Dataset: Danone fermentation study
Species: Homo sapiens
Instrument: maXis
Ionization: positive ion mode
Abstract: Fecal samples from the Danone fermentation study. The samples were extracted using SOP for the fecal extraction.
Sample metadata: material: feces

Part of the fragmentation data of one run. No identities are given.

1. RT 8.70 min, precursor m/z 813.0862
813.0866:999
226.9592:378
795.5487:320
117.0909:267
158.9666:263
496.3239:233
487.3271:202
273.1866:175
233.1752:168
669.8062:164

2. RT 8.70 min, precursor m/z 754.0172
754.0143:999
337.1076:733
733.9868:388
733.5002:385
751.5394:367
87.0437:352
750.5026:280
216.9186:277
734.5121:266
710.4868:244

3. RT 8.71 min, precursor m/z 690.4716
690.4774:999
687.9911:48
688.4911:45
420.8835:30
226.9511:28
218.9188:27
99.0775:25
284.8201:25
594.4123:22
687.4757:22

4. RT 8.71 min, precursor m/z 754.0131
754.0214:999
337.1044:751
733.4908:639
733.9919:433
87.0438:359
226.9463:223
399.2334:199
750.4905:174
316.2045:139
255.1549:128

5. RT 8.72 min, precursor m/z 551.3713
551.3699:999
298.3421:103
226.9578:48
198.7692:44
354.9007:40
548.3588:40
523.9165:37
123.1192:35
549.4439:35
473.0282:34

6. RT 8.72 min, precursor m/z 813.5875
813.5811:999
226.9516:551
812.0743:394
387.2360:354
117.0940:323
273.1766:296
389.2408:273
447.2902:269
175.1306:264
186.1234:242

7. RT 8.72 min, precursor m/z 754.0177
754.0173:999
87.0450:670
337.1054:461
733.9958:290
733.4866:272
226.9496:142
117.0917:134
710.4971:132
751.5084:121
338.1098:100

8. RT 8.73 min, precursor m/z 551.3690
551.3741:999
298.3459:63
458.2961:57
219.7987:50
184.8896:45
297.3452:39
547.0991:39
277.2263:37
466.2518:37
505.3486:36

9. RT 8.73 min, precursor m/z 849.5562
816.0612:999
815.5591:643
816.5687:543
817.0735:412
226.9505:284
822.9051:236
817.5626:220
420.8920:164
823.5888:161
845.5873:133

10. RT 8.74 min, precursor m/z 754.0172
754.0170:999
733.5004:353
734.0026:350
337.1051:336
87.0428:205
751.5517:200
226.9508:158
203.1326:155
751.5074:143
704.4730:132

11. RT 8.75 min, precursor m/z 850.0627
815.5621:999
816.0653:731
816.5621:545
815.0599:186
226.9518:167
822.9150:127
817.0784:125
420.8848:118
184.8893:108
341.8237:80

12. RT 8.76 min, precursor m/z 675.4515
675.4519:999
365.1372:313
337.1069:155
672.9624:118
264.1808:109
226.9481:97
338.1092:89
673.4731:88
404.9108:67
652.9527:66

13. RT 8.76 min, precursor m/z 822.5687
822.5693:999
820.9171:115
226.9504:96
679.4759:76
819.6223:69
605.7470:65
818.5649:64
233.1739:60
305.8801:57
682.6361:57

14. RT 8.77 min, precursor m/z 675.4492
675.4526:999
365.1320:144
337.1042:115
672.9742:112
673.4771:105
200.9541:72
640.4108:69
624.4382:58
652.9471:52
264.1913:49

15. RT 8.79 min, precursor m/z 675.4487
675.4493:999
672.9686:119
365.1349:101
200.9507:82
337.1108:67
673.4689:55
233.1722:41
652.4460:39
184.8897:39
90.9775:37

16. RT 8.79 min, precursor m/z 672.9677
669.4328:999
669.9354:764
670.4338:588
226.9497:249
670.9384:249
671.4233:209
337.1116:198
652.9584:195
348.8027:173
625.7764:159

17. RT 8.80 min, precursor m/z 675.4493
675.4507:999
673.4712:119
365.1324:91
226.9505:61
672.9698:51
157.1225:34
337.1083:31
673.3895:30
472.9068:27
81.0324:24

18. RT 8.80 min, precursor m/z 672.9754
669.4377:999
670.4441:595
669.9334:587
672.9812:469
226.9484:315
158.9673:283
652.4533:279
670.9740:258
337.1015:229
670.9429:218

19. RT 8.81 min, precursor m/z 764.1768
745.1822:999
744.8519:500
226.9532:342
158.9635:307
352.8035:228
388.8531:193
411.9523:175
762.1870:175
737.5256:171
252.8784:164

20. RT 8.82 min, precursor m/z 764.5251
764.5268:999
745.1780:719
744.8394:479
745.5128:469
745.8540:301
226.9540:284
184.8877:222
762.5349:169
727.9749:136
737.5203:129

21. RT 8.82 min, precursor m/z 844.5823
844.5773:999
841.5728:514
841.2385:475
841.9119:354
158.9638:275
822.9033:269
842.5996:251
840.9230:247
815.5524:232
822.5719:212

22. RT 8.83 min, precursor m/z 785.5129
785.5134:999
783.0384:121
783.5422:119
762.5074:61
216.9247:57
87.0450:50
764.1885:50
763.8460:44
226.9490:42
184.8917:39

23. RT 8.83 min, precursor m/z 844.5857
844.5830:999
365.1339:231
822.9095:227
842.5870:224
841.5649:178
841.8949:129
822.5628:125
822.2303:119
842.0930:117
840.9107:114

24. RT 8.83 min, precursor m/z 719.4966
719.4901:999
226.9485:355
184.8885:231
717.5472:106
583.9045:97
185.8889:93
582.7703:93
184.8454:87
320.8555:87
527.1184:84

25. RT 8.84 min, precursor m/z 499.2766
226.9531:999
90.9778:192
158.9621:180
184.8899:156
362.9257:146
227.9540:75
430.8955:73
457.2776:60
298.0091:58
318.8740:56

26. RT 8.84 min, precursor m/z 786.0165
786.0171:999
783.5427:115
783.0403:70
87.0450:69
784.0370:68
763.0145:60
764.5209:59
762.5001:51
226.9518:50
763.5302:42

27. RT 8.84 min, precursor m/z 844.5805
844.5823:999
841.2300:219
226.9525:188
841.5827:157
822.5750:155
841.9195:144
365.1398:142
840.9065:141
842.6169:105
842.2419:96

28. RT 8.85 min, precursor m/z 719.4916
719.4943:999
226.9474:151
184.8862:105
715.5349:90
235.1641:72
376.9461:69
388.8515:66
632.8796:57
608.7085:56
158.9633:55

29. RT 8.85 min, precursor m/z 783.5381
763.0139:999
783.5322:880
762.5090:739
733.4938:638
87.0444:563
226.9502:511
763.5228:453
781.5279:387
764.1756:304
764.8423:286

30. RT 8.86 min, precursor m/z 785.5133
785.5141:999
783.5419:107
783.0376:83
87.0442:64
763.0121:53
762.5115:48
763.5036:23
764.5249:22
764.1934:21
763.8483:17

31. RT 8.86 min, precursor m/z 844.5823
844.5843:999
841.5691:117
841.9256:85
841.2355:69
226.9526:62
840.8994:61
842.2544:43
822.2396:42
842.6046:39
815.5500:36

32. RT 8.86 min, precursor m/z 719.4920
719.4918:999
226.9492:85
184.8877:74
243.9422:62
252.8787:58
158.9652:54
698.3842:40
87.0413:35
698.0137:34
235.1597:33

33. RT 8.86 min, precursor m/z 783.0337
783.0359:999
762.5097:937
763.0182:919
87.0446:545
184.8898:460
764.1979:445
764.5364:362
780.5587:362
763.5174:350
733.4904:231

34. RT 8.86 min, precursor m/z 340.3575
340.3598:999
338.1077:301
216.9048:51
128.1079:46
80.9469:40
295.1971:40
273.0344:39
92.9134:36
296.2939:34
280.9138:31

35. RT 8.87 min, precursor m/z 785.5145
785.5148:999
783.0392:128
783.5398:107
762.5112:50
87.0449:39
763.5089:31
763.0221:28
733.4975:22
226.9530:21
200.1223:21

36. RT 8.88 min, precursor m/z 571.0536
571.0562:999
226.9501:66
184.8862:46
566.6671:33
568.2282:33
233.1944:31
283.2712:30
445.2840:28
565.1447:28
117.0962:24

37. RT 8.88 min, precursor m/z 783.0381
783.0386:999
763.0104:866
762.5118:740
87.0430:585
763.5247:490
764.5144:319
226.9490:269
733.4961:259
184.8880:237
780.5481:225

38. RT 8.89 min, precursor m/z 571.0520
571.0536:999
81.0299:41
117.0871:39
311.3097:27
569.3675:27
227.9532:26
244.1638:25
255.1679:24
233.1789:23
569.3133:22

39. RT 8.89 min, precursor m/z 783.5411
762.5161:999
783.5438:787
763.5152:486
763.0198:453
764.5193:413
87.0440:379
226.9527:246
184.8870:201
764.1966:201
200.9507:160

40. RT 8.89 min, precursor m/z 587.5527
587.5488:999
184.8912:82
226.9532:77
252.8780:48
585.3979:44
216.9253:36
352.8919:29
158.9606:28
572.3837:28
291.2176:24

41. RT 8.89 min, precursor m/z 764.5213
764.5273:999
745.1877:163
744.8448:137
226.9492:113
184.8922:83
719.5050:74
762.1954:64
117.0896:60
158.9701:60
763.0166:54

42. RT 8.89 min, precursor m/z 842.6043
842.5962:999
226.9502:504
839.5725:453
822.5616:361
840.9221:348
117.0921:341
822.2423:294
840.5966:287
365.1338:227
158.9659:214

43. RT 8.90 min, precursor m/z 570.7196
570.7183:999
226.9523:47
117.0916:40
215.1471:30
200.9549:29
186.1230:28
566.1176:26
265.9554:22
90.9790:22
175.1332:21

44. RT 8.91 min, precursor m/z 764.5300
764.5270:999
745.5136:209
744.8446:116
226.9481:107
184.8872:87
762.5331:81
745.1714:75
284.8172:71
762.8945:68
745.8412:66

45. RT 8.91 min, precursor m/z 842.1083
226.9532:999
839.5717:917
233.1764:745
756.9972:622
505.3398:606
175.1301:573
822.2388:573
215.1422:549
822.5706:524
90.9799:491

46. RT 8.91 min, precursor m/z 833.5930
226.9514:999
117.0916:519
830.5658:378
430.9142:349
215.1449:285
158.9636:240
184.8823:176
175.1312:166
284.8083:166
830.0550:166

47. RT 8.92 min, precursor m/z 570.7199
570.7210:999
226.9561:60
311.3185:29
163.0013:25
337.0999:22
283.2798:21
215.1441:18
268.9675:18
117.0916:17
284.2731:17

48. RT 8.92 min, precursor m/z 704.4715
704.4727:999
226.9528:224
430.9135:122
158.9646:77
702.5042:67
701.9824:51
652.9716:49
206.1389:47
498.8974:40
177.1206:37

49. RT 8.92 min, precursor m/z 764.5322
764.5303:999
745.5137:139
226.9502:81
727.9728:78
745.1792:68
744.8345:65
158.9650:57
762.1803:52
184.8872:45
761.5446:45

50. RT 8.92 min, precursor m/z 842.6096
842.6011:999
226.9523:638
822.5642:557
117.0891:372
840.2625:284
840.8875:262
839.5618:229
840.6794:221
764.8872:210
822.2431:199

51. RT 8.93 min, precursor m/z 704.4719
704.4708:999
226.9509:138
702.4865:112
362.9296:95
430.9186:89
702.0034:72
99.0790:50
681.9608:45
352.8061:38
683.4382:38

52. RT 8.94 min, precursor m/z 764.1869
764.1895:999
745.1780:117
762.5324:102
761.8784:86
351.2235:77
744.8495:73
429.2979:61
762.1987:58
430.9141:57
226.9520:54

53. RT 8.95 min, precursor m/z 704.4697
704.4702:999
701.9902:120
702.4897:86
226.9496:83
362.9228:60
158.9645:56
430.9164:46
681.4699:46
365.1350:45
682.0029:45

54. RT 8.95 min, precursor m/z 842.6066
840.9037:999
226.9501:815
842.6181:727
822.9114:373
362.9247:281
841.0994:256
795.5394:205
158.9665:199
822.5570:196
430.9134:174

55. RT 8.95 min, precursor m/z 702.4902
698.9520:999
226.9496:853
699.4578:542
702.4939:508
430.9101:362
699.9633:353
362.9233:306
700.4846:306
682.9718:245
681.9708:241

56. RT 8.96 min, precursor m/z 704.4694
704.4691:999
226.9502:227
430.9118:83
498.9122:72
701.9851:65
702.4955:54
681.9625:49
681.4576:46
362.9291:33
162.9982:32

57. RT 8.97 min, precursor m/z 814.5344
814.5410:999
226.9510:123
812.0646:116
587.5562:104
792.0228:103
812.5695:90
764.1864:72
438.7714:70
811.6026:65
90.9754:61

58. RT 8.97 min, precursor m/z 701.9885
226.9528:999
698.9484:691
699.4669:443
698.4548:370
430.9112:338
158.9625:282
699.9767:278
701.9937:168
652.9506:163
652.4521:140

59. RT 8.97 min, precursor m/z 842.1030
226.9477:999
842.1071:511
117.0915:383
822.5763:284
839.2563:237
90.9772:210
566.8792:186
77.0631:180
244.1677:176
764.2081:169

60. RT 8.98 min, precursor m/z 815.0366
815.0392:999
791.5373:114
812.0530:81
785.5246:78
792.0296:68
337.0974:64
226.9475:58
764.1790:55
87.0454:38
184.8894:36

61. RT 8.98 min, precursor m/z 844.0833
844.0770:999
841.5858:680
841.9142:562
842.1142:455
842.5773:331
842.2304:296
226.9552:233
815.0446:184
822.2283:179
184.8891:126

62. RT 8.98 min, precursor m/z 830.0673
828.5563:999
830.0595:706
226.9514:343
216.9229:154
273.1875:139
828.0941:128
826.5588:118
87.0466:111
806.5620:111
233.1753:107

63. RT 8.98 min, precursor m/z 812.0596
812.0667:999
792.0391:994
791.5354:711
809.5430:449
87.0445:390
233.1738:331
808.5660:299
587.5487:283
808.0371:272
226.9550:267

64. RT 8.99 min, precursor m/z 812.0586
812.0618:999
791.5339:975
792.0345:901
87.0449:833
809.5646:361
808.0468:356
762.5020:336
808.5627:327
763.5236:312
793.0396:283

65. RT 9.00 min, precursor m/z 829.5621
829.5645:999
226.9517:305
778.5456:124
218.9180:120
158.9648:116
430.9105:116
806.5650:103
352.8068:100
621.4309:96
556.7672:93

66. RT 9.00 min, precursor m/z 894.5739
894.5697:999
226.9512:684
814.5314:520
352.8029:388
587.5524:353
815.0276:311
216.9176:292
184.8859:228
420.8873:213
158.9696:209

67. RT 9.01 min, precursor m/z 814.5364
814.5379:999
812.5644:108
812.0575:89
791.5355:72
87.0441:42
792.0393:38
226.9506:22
203.1279:13
764.5291:12
811.9771:12

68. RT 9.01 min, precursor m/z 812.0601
812.0646:999
792.0370:843
791.5302:641
87.0440:434
117.0944:338
792.5435:253
807.8855:227
763.0125:219
810.0818:216
762.5004:187

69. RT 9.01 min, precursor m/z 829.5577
829.5598:999
226.9545:286
99.0802:185
284.8138:130
825.5309:126
216.9228:124
825.5818:124
320.8631:119
352.8083:117
806.5330:111

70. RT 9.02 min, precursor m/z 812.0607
812.0563:999
792.0390:390
791.5403:273
226.9515:245
792.5373:245
87.0423:240
810.5490:129
762.5095:98
150.1287:92
808.5380:86

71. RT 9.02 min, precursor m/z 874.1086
874.1032:999
226.9514:324
872.5897:217
871.5724:98
430.9102:85
872.4933:78
870.8458:77
217.1001:73
362.9245:72
872.1479:67

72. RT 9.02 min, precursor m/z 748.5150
745.1798:999
748.5201:714
745.5176:482
744.8484:432
745.8506:224
200.9534:108
746.1974:78
746.5249:72
184.8835:59
445.2784:49

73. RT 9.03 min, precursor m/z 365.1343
365.1351:999
90.9769:127
226.9496:91
158.9667:68
184.8875:62
363.2446:40
320.8649:39
227.9499:31
252.8769:23
311.1602:18

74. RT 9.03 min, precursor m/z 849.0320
845.0837:999
845.5862:776
814.5300:685
815.0415:415
846.0906:329
815.5472:252
844.5907:220
226.9456:208
846.5947:167
845.0075:118

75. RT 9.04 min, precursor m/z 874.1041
874.1028:999
226.9514:146
872.5936:102
872.1332:68
871.1259:64
844.5911:39
871.6347:37
845.1009:36
843.5714:31
252.8831:26

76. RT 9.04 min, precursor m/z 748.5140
748.5135:999
745.1814:756
745.5172:511
744.8446:332
745.8428:220
746.5162:96
746.1791:89
90.9768:69
331.2019:68
226.9482:62

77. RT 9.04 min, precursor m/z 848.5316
845.0860:999
844.5831:694
845.5806:433
815.0427:413
814.5364:308
846.0847:203
815.5364:170
822.5575:109
226.9504:88
846.5902:87

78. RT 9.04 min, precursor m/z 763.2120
226.9506:999
763.2090:396
467.3203:346
545.3634:267
761.5640:237
380.2508:221
750.1894:198
447.2795:194
305.8790:191
525.3493:188

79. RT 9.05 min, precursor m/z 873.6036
873.6031:999
871.6378:109
226.9507:90
871.1344:53
566.8828:43
158.9657:40
430.9090:34
175.1339:26
498.8988:24
822.2190:23

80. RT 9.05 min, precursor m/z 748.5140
748.5140:999
745.5173:384
745.1763:343
744.8406:166
81.0317:87
226.9509:46
746.5385:45
99.0834:42
745.8471:41
243.9470:39

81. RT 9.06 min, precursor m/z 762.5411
762.5364:999
226.9500:854
101.0703:559
87.0444:509
362.9249:485
496.3341:460
305.8707:455
757.1996:455
583.3933:405
184.8829:340

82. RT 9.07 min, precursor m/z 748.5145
748.5148:999
745.1781:288
744.8405:206
745.5158:206
745.8539:151
226.9509:77
184.8876:73
746.1830:54
746.0341:46
746.5241:45

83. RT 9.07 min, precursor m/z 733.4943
733.4873:999
226.9511:526
731.5122:135
157.1217:130
730.9993:104
158.9620:101
362.9261:87
710.9957:80
430.9099:77
206.1397:76

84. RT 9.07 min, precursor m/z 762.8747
226.9533:999
467.3125:933
101.0714:909
563.3727:884
438.2949:737
184.8905:598
679.4676:598
727.9672:598
256.1614:500
320.8622:500

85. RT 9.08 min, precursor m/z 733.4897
733.4929:999
226.9527:269
430.9156:81
710.4909:70
731.0236:65
184.8895:62
158.9641:61
731.5255:57
362.9255:54
731.5684:54

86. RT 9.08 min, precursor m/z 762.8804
762.8786:999
226.9503:959
727.4678:629
621.4177:430
733.4857:420
496.3305:410
409.2636:380
286.8565:360
728.0073:350
445.2770:340

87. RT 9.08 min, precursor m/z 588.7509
252.8776:999
226.9485:423
184.8926:407
320.8698:346
81.0358:307
540.0423:307
248.1600:300
327.2622:300
337.0952:300
216.1469:277

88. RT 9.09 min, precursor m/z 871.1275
871.1264:999
226.9491:806
175.1317:460
732.6389:281
430.9284:222
117.0910:204
702.8771:186
785.5136:171
867.5623:164
866.5599:160

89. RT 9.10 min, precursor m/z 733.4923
733.4932:999
226.9498:133
731.0176:132
710.4905:61
184.8891:50
731.5138:50
711.0004:46
430.9129:44
689.4410:44
729.4890:36

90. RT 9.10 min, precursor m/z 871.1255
226.9509:999
871.1178:311
566.8839:272
158.9637:182
362.9154:182
869.5721:159
621.4315:155
868.5089:153
867.4075:147
331.2113:132

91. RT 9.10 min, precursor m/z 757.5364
467.3145:999
505.3303:999
554.3779:908
496.3266:857
215.1382:766
226.9477:766
117.0876:741
305.8683:724
447.2873:674
306.2082:658

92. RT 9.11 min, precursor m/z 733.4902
733.4913:999
226.9536:125
430.9126:89
158.9618:79
731.5132:57
362.9255:52
731.0203:49
698.4550:40
184.8866:35
498.8913:35

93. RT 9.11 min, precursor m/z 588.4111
184.8864:999
585.4880:500
117.0911:462
216.9205:395
273.1708:373
90.9794:343
420.7841:343
561.1556:343
181.9474:313
200.9539:283

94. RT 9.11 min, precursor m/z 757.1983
754.5125:999
409.2664:735
389.2509:635
554.3755:623
447.3021:594
267.1781:576
525.3484:576
233.1752:535
679.4542:500
81.0314:470

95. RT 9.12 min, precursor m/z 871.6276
226.9499:999
871.6202:513
158.9633:415
362.9246:331
117.0907:300
175.1317:297
430.9115:280
785.5187:236
498.8943:219
622.4207:209

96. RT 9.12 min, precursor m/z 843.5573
843.5585:999
841.9144:567
841.5806:543
841.2419:177
820.5435:122
841.0850:120
821.0581:95
822.5723:94
814.5306:86
840.9122:78

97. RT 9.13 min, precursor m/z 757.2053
496.3305:999
467.3129:985
117.0905:827
186.1239:792
226.9531:765
438.2887:765
325.2131:758
247.8268:744
352.8005:717
409.2644:703

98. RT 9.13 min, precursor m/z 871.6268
226.9518:999
871.6275:946
566.8846:310
331.2088:273
737.4942:242
371.2506:220
389.2491:205
429.2857:192
244.1676:180
252.8781:177

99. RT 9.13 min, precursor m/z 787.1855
785.5186:999
764.1950:734
764.8585:658
764.5283:575
765.1946:344
764.4783:207
184.8874:200
783.5227:161
783.1886:155
226.9499:142

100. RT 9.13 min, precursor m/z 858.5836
858.5772:999
184.8883:339
226.9475:279
216.9228:218
215.1417:189
243.9448:189
835.5824:187
117.0926:168
835.0643:163
856.6017:159
